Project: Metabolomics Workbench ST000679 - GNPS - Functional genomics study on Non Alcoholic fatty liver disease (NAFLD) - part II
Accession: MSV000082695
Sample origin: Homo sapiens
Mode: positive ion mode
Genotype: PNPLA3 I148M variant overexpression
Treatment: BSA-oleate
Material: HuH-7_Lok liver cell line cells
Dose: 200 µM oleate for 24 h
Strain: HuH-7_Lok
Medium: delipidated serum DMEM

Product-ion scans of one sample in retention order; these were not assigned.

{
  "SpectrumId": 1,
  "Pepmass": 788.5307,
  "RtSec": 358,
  "x": [788.5339, 603.5353, 647.5048, 352.2858, 730.5399, 265.2524, 339.2898, 385.2791],
  "int": [100, 86, 60, 1, 1, 1, 1, 1]
}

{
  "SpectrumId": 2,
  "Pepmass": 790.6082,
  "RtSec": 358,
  "x": [732.5541, 790.6072, 184.0730, 369.3515, 605.5403, 404.3875, 649.5134],
  "int": [100, 18, 14, 3, 2, 2, 2]
}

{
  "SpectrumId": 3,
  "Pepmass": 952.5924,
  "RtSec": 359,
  "x": [952.5921, 649.5162, 868.5441, 934.5776, 916.5761, 304.0752, 898.5389, 898.6201, 898.5782, 286.0690, 268.0558],
  "int": [100, 60, 12, 12, 7, 1, 1, 1, 1, 1, 1]
}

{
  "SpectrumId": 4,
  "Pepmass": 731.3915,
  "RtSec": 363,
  "x": [184.0729, 185.0757, 729.5686, 728.5793, 727.5660, 186.0743, 696.4716, 669.4937, 727.6046, 707.5710, 669.5190, 706.6036, 706.5763, 707.5178, 729.5018],
  "int": [100, 18, 9, 8, 5, 4, 4, 3, 3, 3, 2, 2, 2, 2, 2]
}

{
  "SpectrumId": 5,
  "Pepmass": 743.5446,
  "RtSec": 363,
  "x": [732.5493, 743.5405, 184.0724, 695.4580, 571.4674, 684.4717, 549.4845, 602.5153, 476.3185, 733.5602, 146.9816, 560.4784, 478.3330],
  "int": [100, 45, 16, 14, 9, 4, 4, 3, 2, 2, 2, 1, 1]
}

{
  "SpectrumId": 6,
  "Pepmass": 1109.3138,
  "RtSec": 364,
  "x": [754.5370, 732.5523, 1109.3181, 695.4660, 755.5421, 184.0726, 733.5580, 727.5696, 571.4705, 705.5870, 706.5876, 728.5803, 733.5881, 696.4702, 780.5255, 668.5009],
  "int": [100, 82, 37, 10, 9, 9, 8, 4, 4, 4, 3, 2, 2, 1, 1, 1]
}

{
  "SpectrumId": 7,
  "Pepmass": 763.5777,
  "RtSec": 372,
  "x": [763.5820, 578.5231, 623.5038, 184.0727, 186.0779, 185.0761, 577.5177, 622.5204, 187.0806, 760.5774, 758.5596, 622.4744, 746.5605],
  "int": [100, 23, 13, 6, 4, 4, 3, 2, 2, 1, 1, 1, 1]
}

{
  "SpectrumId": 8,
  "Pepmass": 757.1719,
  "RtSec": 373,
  "x": [184.0730, 755.5469, 754.5293, 732.5675, 733.5521, 733.5753, 185.0819, 733.5338, 571.4628, 125.0005, 146.9803, 722.4932, 185.0710, 695.4568, 476.3173, 754.4959, 754.5543, 184.9880],
  "int": [100, 23, 23, 16, 12, 8, 7, 7, 5, 5, 4, 4, 4, 2, 2, 1, 1, 1]
}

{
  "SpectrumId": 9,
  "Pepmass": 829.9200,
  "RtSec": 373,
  "x": [184.0755, 746.5800, 771.5086, 629.5377, 771.5733, 759.5668, 771.6145, 647.5322, 758.5627, 827.9136, 809.6069, 808.6032, 647.4747, 746.6128, 86.0977, 146.9821],
  "int": [100, 61, 51, 48, 33, 29, 21, 15, 12, 9, 8, 8, 8, 4, 3, 2]
}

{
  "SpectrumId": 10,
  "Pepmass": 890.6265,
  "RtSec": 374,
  "x": [832.5863, 630.5553, 184.0715, 629.5529, 759.5703, 566.5570, 548.5351, 829.9210, 758.5753],
  "int": [100, 40, 8, 8, 5, 4, 2, 1, 1]
}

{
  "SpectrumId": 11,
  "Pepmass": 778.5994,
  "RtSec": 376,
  "x": [637.5172, 184.0719, 623.5020, 720.5493, 339.2911, 758.5715, 593.5397],
  "int": [100, 32, 12, 11, 4, 4, 3]
}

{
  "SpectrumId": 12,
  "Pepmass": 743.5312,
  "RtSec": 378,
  "x": [743.5364, 602.5148, 601.5103, 600.5040, 184.0732, 314.2754, 599.5133, 313.2685, 315.2798],
  "int": [100, 75, 12, 12, 7, 2, 2, 2, 1]
}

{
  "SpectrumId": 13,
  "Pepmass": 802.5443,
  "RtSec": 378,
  "x": [802.5490, 661.5186, 649.5235, 184.0717, 617.5448, 603.5304, 478.3401, 674.4305, 643.5484, 367.3180, 526.3177, 219.1723, 796.5466, 220.1691, 578.5059, 504.3250, 716.5044, 661.4593, 466.3465, 367.3362],
  "int": [100, 57, 56, 39, 35, 10, 5, 5, 5, 5, 4, 4, 4, 4, 3, 3, 3, 2, 2, 2]
}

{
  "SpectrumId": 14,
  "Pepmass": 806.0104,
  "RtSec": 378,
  "x": [747.5712, 184.0731, 785.5927, 784.5880, 747.4962, 623.4952, 786.5888, 746.5620, 650.5291, 804.0049, 748.5643, 623.5438, 577.5269, 185.0791, 651.5225, 601.5161, 146.9779, 369.3393, 576.5217, 806.0056, 803.9630, 780.5456, 758.5680, 747.4421, 650.4953, 86.0969, 502.3310, 496.3409],
  "int": [100, 91, 83, 48, 39, 39, 38, 15, 8, 6, 5, 5, 5, 5, 4, 4, 3, 3, 3, 3, 2, 2, 2, 2, 2, 2, 1, 1]
}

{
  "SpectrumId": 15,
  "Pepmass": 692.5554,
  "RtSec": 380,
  "x": [551.4920, 577.5182, 184.0723, 550.4905, 549.4873, 314.2776, 313.2749, 454.3384, 315.2802],
  "int": [100, 32, 32, 16, 10, 2, 2, 1, 1]
}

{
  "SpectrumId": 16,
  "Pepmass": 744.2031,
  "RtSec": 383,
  "x": [603.5193, 602.5197, 601.5128, 184.0736, 575.5058, 314.2761, 600.5181, 185.0749, 600.4922, 316.2802, 582.5600, 629.5401, 564.5273, 599.5297, 315.2727, 313.2659, 599.5059, 549.4797, 123.1198],
  "int": [100, 49, 29, 23, 13, 6, 6, 4, 4, 3, 3, 2, 2, 2, 2, 2, 1, 1, 1]
}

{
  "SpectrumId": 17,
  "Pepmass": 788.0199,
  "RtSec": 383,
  "x": [184.0737, 185.0764, 186.0781, 603.5338, 187.0817, 647.5034, 125.0008],
  "int": [100, 38, 27, 12, 4, 4, 4]
}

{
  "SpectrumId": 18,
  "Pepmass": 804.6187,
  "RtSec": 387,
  "x": [804.6071, 746.5718, 184.0722, 649.5153, 761.4564, 663.5306, 457.2020, 801.9980, 343.2131, 796.5912, 786.6129],
  "int": [100, 19, 12, 7, 6, 3, 2, 1, 1, 1, 1]
}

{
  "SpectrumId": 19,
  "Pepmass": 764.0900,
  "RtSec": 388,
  "x": [623.5026, 579.5320, 721.4730, 578.5185, 601.5225, 625.5151, 184.0699, 626.5442, 625.5351, 184.0799, 164.0108, 185.0808, 120.9666, 337.2747, 253.2529],
  "int": [100, 88, 5, 3, 3, 3, 3, 2, 2, 2, 2, 2, 2, 2, 1]
}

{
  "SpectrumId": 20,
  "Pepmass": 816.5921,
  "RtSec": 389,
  "x": [675.5338, 631.5575, 184.0717, 758.5634],
  "int": [100, 16, 5, 2]
}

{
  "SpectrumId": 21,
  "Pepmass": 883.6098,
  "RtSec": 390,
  "x": [606.5493, 605.5541, 866.5705, 825.6205, 866.6021, 601.5085, 626.5399, 700.5466, 627.5347, 742.5245, 653.5366, 653.5582, 625.5405, 437.2085, 605.5208],
  "int": [100, 18, 14, 7, 6, 6, 4, 2, 2, 2, 2, 2, 2, 1, 1]
}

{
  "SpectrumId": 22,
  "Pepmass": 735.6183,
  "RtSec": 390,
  "x": [184.0722, 185.0744, 733.2278, 124.9995, 184.8562, 497.3437, 184.9616, 86.0971, 479.3327, 496.3398, 552.5067, 478.3298, 166.0625],
  "int": [100, 45, 20, 12, 8, 7, 6, 5, 4, 4, 4, 3, 3]
}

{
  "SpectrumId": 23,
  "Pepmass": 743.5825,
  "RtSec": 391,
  "x": [602.5223, 601.5198, 734.5706, 735.5668, 600.6028],
  "int": [100, 14, 2, 2, 1]
}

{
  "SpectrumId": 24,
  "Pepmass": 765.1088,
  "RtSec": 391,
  "x": [624.5062, 580.5408, 625.5197, 579.5375, 602.5303, 623.4953, 756.5516, 623.5325, 722.4833, 184.0753, 734.5507, 601.5162, 734.5851, 721.4815, 757.5490, 757.5833, 186.0824, 735.5596, 339.2827, 253.2465, 551.5095, 762.1451, 748.5259, 143.0860, 735.5826, 697.4764, 164.0098, 478.3204],
  "int": [100, 93, 93, 70, 46, 44, 19, 13, 13, 13, 12, 9, 9, 8, 8, 7, 5, 5, 5, 5, 4, 4, 4, 3, 3, 3, 3, 3]
}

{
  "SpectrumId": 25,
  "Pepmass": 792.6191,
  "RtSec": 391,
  "x": [651.5333, 734.5700, 184.0725, 607.5548],
  "int": [100, 27, 7, 2]
}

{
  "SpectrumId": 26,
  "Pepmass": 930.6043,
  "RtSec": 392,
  "x": [930.6058, 627.5345, 846.5679, 912.5975, 894.5845, 341.3066, 304.0792, 220.0372, 339.2914, 876.5740, 286.0741, 768.5393, 810.6212, 876.6040, 734.5681],
  "int": [100, 50, 13, 12, 6, 3, 1, 1, 1, 1, 1, 1, 1, 1, 1]
}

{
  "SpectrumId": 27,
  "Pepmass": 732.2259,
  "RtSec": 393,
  "x": [184.0732, 185.0764, 591.5272, 714.5975, 124.9988],
  "int": [100, 10, 5, 3, 2]
}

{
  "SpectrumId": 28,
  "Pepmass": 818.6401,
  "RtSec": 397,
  "x": [760.5832, 818.6338, 184.0723, 677.5450],
  "int": [100, 25, 11, 3]
}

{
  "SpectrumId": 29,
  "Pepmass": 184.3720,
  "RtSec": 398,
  "x": [124.9997, 98.9865, 143.0524, 83.0021, 60.0839, 86.0982, 80.9755, 98.9824, 82.9951],
  "int": [100, 38, 35, 21, 18, 16, 10, 6, 5]
}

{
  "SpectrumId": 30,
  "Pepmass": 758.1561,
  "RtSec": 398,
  "x": [184.0728, 185.0771, 739.6103, 86.0985, 125.0008, 756.5787],
  "int": [100, 6, 2, 2, 2, 2]
}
